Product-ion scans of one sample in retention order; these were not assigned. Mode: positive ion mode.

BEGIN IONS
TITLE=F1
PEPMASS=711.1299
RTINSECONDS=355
69.0347 1
86.0638 2
137.1068 2
225.2111 1
231.0623 3
302.1095 2
311.2899 1
353.2522 2
519.2554 3
537.4861 8
538.4887 3
711.1295 100
END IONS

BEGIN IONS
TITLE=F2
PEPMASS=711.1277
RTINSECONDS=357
129.0778 2
201.1034 3
231.0619 2
353.2535 2
523.4755 3
537.4827 10
538.4838 5
711.1288 100
END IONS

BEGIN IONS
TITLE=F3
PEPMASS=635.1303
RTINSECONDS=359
283.2497 3
299.0487 2
304.2483 4
305.2498 2
353.2572 10
354.2726 2
357.0602 3
633.1582 5
633.4523 7
635.1287 100
END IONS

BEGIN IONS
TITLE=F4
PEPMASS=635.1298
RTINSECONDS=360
283.2544 1
301.0435 2
353.2604 3
357.0613 2
617.1014 1
633.1456 2
633.4568 5
635.1290 100
END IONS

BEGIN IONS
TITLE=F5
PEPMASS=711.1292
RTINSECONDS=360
109.0695 1
123.0870 1
523.4707 2
537.4835 7
538.4904 3
694.1208 1
709.1628 2
709.3885 1
711.1284 100
END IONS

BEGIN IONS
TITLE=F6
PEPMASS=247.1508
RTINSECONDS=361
98.0318 6
120.0522 33
124.0602 100
125.0625 7
148.0649 22
149.0599 6
154.0499 19
165.0905 10
172.0889 5
END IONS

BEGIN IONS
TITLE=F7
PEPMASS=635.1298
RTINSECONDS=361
255.2260 1
357.0591 2
633.1556 5
633.4513 4
635.1293 100
END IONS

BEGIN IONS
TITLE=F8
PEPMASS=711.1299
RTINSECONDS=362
109.0707 2
231.0616 2
356.0638 2
523.4728 2
537.4816 12
709.1725 2
711.1296 100
END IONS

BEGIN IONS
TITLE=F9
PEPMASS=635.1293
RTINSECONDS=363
311.2844 2
357.0577 3
633.1568 4
633.4526 3
635.1298 100
END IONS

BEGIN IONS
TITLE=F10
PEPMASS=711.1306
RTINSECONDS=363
523.4675 5
537.4844 21
538.4893 8
707.9720 6
711.1278 100
END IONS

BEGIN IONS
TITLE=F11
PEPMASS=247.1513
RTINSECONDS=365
98.0295 14
103.0234 5
107.0318 15
120.0515 17
124.0591 100
148.0631 31
154.0493 29
165.0904 14
189.0935 5
END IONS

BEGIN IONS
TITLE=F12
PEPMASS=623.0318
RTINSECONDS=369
269.9232 5
287.9351 5
289.9316 7
290.9160 5
331.9431 13
333.9390 5
351.9525 9
393.9629 25
395.9594 5
413.9702 15
415.9648 14
455.9836 21
457.9791 6
475.9896 23
477.9855 37
478.9804 4
540.0043 100
541.0085 8
558.0155 31
623.0319 88
END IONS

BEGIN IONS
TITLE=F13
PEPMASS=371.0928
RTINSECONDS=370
73.0113 22
91.0252 9
149.0204 10
167.0328 12
250.9519 7
266.9844 38
267.9843 13
268.9647 30
269.9668 5
270.9625 6
281.0374 14
283.0192 9
284.9967 100
285.9974 23
286.9965 12
299.0493 35
300.0502 9
301.0492 5
303.0086 9
355.0607 10
END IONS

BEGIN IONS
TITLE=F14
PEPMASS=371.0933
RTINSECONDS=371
73.0115 20
91.0254 6
149.0208 8
167.0326 8
225.0269 4
265.0072 5
266.9851 42
267.9861 11
268.9644 26
269.9653 8
281.0372 12
283.0175 12
284.0164 4
284.9969 100
285.9974 24
286.9939 16
299.0498 42
300.0506 12
301.0461 6
303.0082 9
355.0608 8
END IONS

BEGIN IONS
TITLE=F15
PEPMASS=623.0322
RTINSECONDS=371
125.9646 4
289.9311 7
331.9443 11
333.9397 5
351.9514 7
353.9461 5
373.9567 5
393.9634 24
413.9700 16
415.9657 13
455.9824 18
457.9785 6
475.9903 21
477.9854 38
540.0040 100
541.0070 9
558.0148 32
623.0311 90
END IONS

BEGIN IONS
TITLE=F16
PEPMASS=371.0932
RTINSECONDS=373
73.0114 22
91.0255 8
149.0206 10
167.0325 11
169.0117 7
225.0260 5
250.9536 6
265.0058 5
266.9847 49
267.9854 11
268.9649 33
269.9651 8
281.0383 12
282.0378 4
283.0188 15
284.9965 100
285.9969 23
286.9958 14
299.0501 38
300.0501 8
301.0473 7
303.0078 13
355.0610 7
END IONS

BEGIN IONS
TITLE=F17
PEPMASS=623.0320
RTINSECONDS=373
289.9315 6
329.9476 4
331.9434 12
351.9517 8
353.9460 6
373.9570 4
393.9629 22
413.9706 13
415.9655 12
455.9825 20
457.9783 5
475.9891 19
477.9849 32
540.0039 100
541.0072 9
558.0159 29
623.0314 90
END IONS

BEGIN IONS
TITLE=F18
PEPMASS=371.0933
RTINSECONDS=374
73.0114 26
91.0256 8
149.0202 9
167.0325 10
169.0130 5
250.9544 4
265.0052 5
266.9852 42
267.9858 10
268.9651 37
269.9647 9
270.9635 5
281.0384 13
283.0176 16
284.0206 4
284.9970 100
285.9973 25
286.9941 15
299.0497 41
300.0500 13
301.0472 6
303.0084 12
355.0609 9
END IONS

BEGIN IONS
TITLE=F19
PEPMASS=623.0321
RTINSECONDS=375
269.9229 5
287.9362 4
289.9297 8
331.9438 11
351.9511 8
353.9468 6
393.9642 22
395.9629 4
413.9703 13
415.9666 13
455.9828 19
457.9796 6
475.9890 20
477.9851 37
540.0038 100
541.0067 10
558.0154 32
623.0320 83
END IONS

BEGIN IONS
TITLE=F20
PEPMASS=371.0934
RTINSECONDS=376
73.0113 27
74.0117 7
150.0229 5
151.0041 6
167.0292 12
266.9840 36
267.9853 10
268.9623 31
269.9679 10
270.9622 8
281.0397 8
282.0340 5
283.0190 12
284.9967 100
285.9971 17
287.0052 12
299.0499 32
300.0467 10
301.0550 6
302.0483 5
303.0043 7
355.0579 6
END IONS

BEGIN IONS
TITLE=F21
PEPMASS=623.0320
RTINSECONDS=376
269.9234 5
287.9355 4
289.9308 6
290.9150 4
291.9275 4
331.9441 12
351.9513 7
353.9468 4
393.9637 21
413.9706 15
415.9669 13
455.9823 19
457.9802 7
475.9902 21
477.9856 38
540.0039 100
541.0082 9
558.0155 34
623.0317 92
END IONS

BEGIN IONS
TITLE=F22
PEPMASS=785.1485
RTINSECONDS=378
184.0531 16
194.9844 2
437.1983 2
781.4933 2
785.1485 100
END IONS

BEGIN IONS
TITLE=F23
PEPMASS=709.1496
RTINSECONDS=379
223.0463 2
286.9945 1
300.0521 2
355.0582 1
356.0630 3
357.0602 2
381.2888 1
431.0736 1
537.4818 4
538.4891 3
707.1729 1
707.3596 1
709.1497 100
END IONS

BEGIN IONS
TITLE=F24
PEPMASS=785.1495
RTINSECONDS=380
184.0528 12
783.1893 2
785.1495 100
END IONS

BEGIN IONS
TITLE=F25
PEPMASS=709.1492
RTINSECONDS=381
167.0338 1
198.9549 1
224.0482 1
299.0487 1
300.0536 1
353.2528 2
355.0617 2
356.0621 1
357.0531 1
431.0705 1
537.4871 3
692.1233 1
707.1900 1
709.1497 100
END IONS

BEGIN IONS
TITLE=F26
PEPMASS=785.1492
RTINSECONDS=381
184.0527 7
356.0631 1
357.0346 1
359.0146 1
768.1375 1
783.1661 2
785.1484 100
END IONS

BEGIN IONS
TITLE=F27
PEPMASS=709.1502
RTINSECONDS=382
223.0472 1
300.0486 1
301.0463 1
355.0533 1
356.0609 1
357.0591 2
358.0597 1
381.2905 2
430.0960 1
431.0825 1
485.1127 1
537.4882 2
538.4868 1
539.4943 1
691.1371 1
693.1310 1
707.1761 2
707.4498 1
709.1500 100
END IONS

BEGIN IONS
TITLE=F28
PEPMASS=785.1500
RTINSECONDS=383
184.0528 11
196.8433 1
226.9307 1
360.0253 2
767.1489 2
781.5028 2
785.1497 100
END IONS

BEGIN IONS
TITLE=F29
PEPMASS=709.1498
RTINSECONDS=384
225.0459 1
284.9954 1
341.2606 1
355.0655 1
356.0631 2
357.0562 2
431.0857 1
537.4880 4
538.4929 2
692.1400 1
706.5246 1
707.1733 3
707.3564 1
709.1502 100
END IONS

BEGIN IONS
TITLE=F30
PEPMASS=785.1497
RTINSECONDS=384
146.9571 3
184.0533 27
185.0552 4
194.9812 5
198.9527 5
781.5038 5
783.1638 5
785.1479 100
END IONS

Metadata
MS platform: impact HD
Run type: pooled QC
Study: Human Skin Microbiome Isolates
Tags: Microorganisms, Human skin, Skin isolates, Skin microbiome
